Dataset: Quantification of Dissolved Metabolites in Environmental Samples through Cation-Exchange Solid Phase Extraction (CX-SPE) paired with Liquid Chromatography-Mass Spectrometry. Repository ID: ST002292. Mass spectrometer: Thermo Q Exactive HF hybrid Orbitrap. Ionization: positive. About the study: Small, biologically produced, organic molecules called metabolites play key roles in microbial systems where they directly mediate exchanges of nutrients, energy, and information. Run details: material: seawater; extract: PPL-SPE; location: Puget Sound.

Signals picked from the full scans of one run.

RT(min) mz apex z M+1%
0.04 97.065 1.7e5 - -
0.04 81.070 1.7e5 - -
0.04 119.086 1.3e5 - -
0.04 101.024 1.3e5 - -
0.04 107.086 1.3e5 - -
0.04 89.060 1.3e5 - -
0.04 125.023 1.3e5 - -
0.04 105.070 1.1e5 - -
0.04 113.060 1.1e5 - -
0.04 115.076 1.1e5 - -
0.04 95.086 8.7e4 - -
0.04 121.065 8.4e4 - -
0.04 123.044 7.7e4 - -
0.04 97.102 7.2e4 - -
0.04 113.024 6.3e4 - -
0.04 111.080 5.8e4 - -
0.04 129.091 5.4e4 - -
0.04 103.076 4.2e4 - -
0.04 117.070 3.8e4 - -
0.04 111.117 3.7e4 - -
0.04 127.112 3.5e4 - -
0.04 125.060 3.5e4 - -
0.04 143.070 2.7e4 - -
0.04 112.040 2.2e4 - -
0.06 109.101 8.0e4 - -
0.06 115.039 4.8e4 - -
0.06 121.032 4.0e4 - -
0.06 85.102 3.4e4 - -
0.06 137.060 3.4e4 - -
0.06 161.026 2.9e4 - -
0.06 135.044 2.6e4 - -
0.07 137.095 7.2e4 - -
0.07 70.029 6.6e4 - -
0.07 142.000 3.1e4 - -
0.07 95.017 2.5e4 - -
0.07 157.086 2.0e4 - -
0.09 69.045 1.6e5 - -
0.09 115.050 9.5e4 - -
0.09 139.074 6.4e4 - -
0.09 71.025 6.2e4 - -
0.09 135.067 4.4e4 - -
0.11 153.077 9.0e4 - -
0.11 71.061 6.8e4 - -
0.11 108.056 3.3e4 - -
0.13 89.035 1.3e5 - -
0.13 98.060 9.0e4 - -
0.13 141.102 8.4e4 - -
0.13 116.071 6.7e4 - -
0.13 123.055 5.0e4 - -
0.14 103.087 8.7e4 - -
0.14 122.071 8.0e4 - -
0.14 431.385 7.5e4 - -
0.14 329.280 3.7e4 - -
0.14 131.118 3.6e4 - -
0.14 256.263 3.4e4 - -
0.14 373.994 3.1e4 - -
0.14 195.088 3.0e4 - -
0.14 449.264 2.7e4 - -
0.16 396.395 1.6e5 1 23
0.16 94.066 1.4e5 - -
0.16 272.143 1.1e5 - -
0.16 533.350 6.2e4 - -
0.16 60.067 4.9e4 - -
0.16 179.035 3.7e4 - -
0.16 449.337 3.3e4 - -
0.16 153.102 3.0e4 - -
0.16 279.159 2.7e4 - -
0.16 127.062 2.3e4 - -
0.17 398.125 6.9e4 - -
0.17 100.087 6.1e4 - -
0.17 252.138 4.9e4 - -
0.17 152.082 4.7e4 - -
0.17 164.007 3.9e4 - -
0.17 117.102 3.9e4 - -
0.17 411.260 2.9e4 - -
0.17 371.229 2.9e4 - -
0.17 352.259 2.9e4 - -
0.17 121.029 2.8e4 - -
0.17 591.403 2.8e4 - -
0.17 410.183 2.2e4 - -
0.19 138.969 1.1e5 - -
0.19 136.971 1.1e5 - -
0.19 394.233 2.7e4 - -
0.19 298.176 2.7e4 - -
0.19 340.071 2.1e4 - -
0.21 96.045 6.7e4 - -
0.21 65.027 5.7e4 - -
0.21 90.011 4.6e4 - -
0.21 101.079 3.5e4 - -
0.21 227.705 2.0e4 - -
0.22 444.380 1.8e5 - -
0.22 364.211 2.6e4 - -
0.22 234.185 2.2e4 - -
0.22 257.165 1.6e4 - -
0.24 199.180 5.9e4 - -
0.24 442.274 5.7e4 - -
0.24 134.096 3.1e4 - -
0.24 179.064 2.3e4 - -
0.24 371.327 2.2e4 - -
0.24 433.255 1.7e4 - -
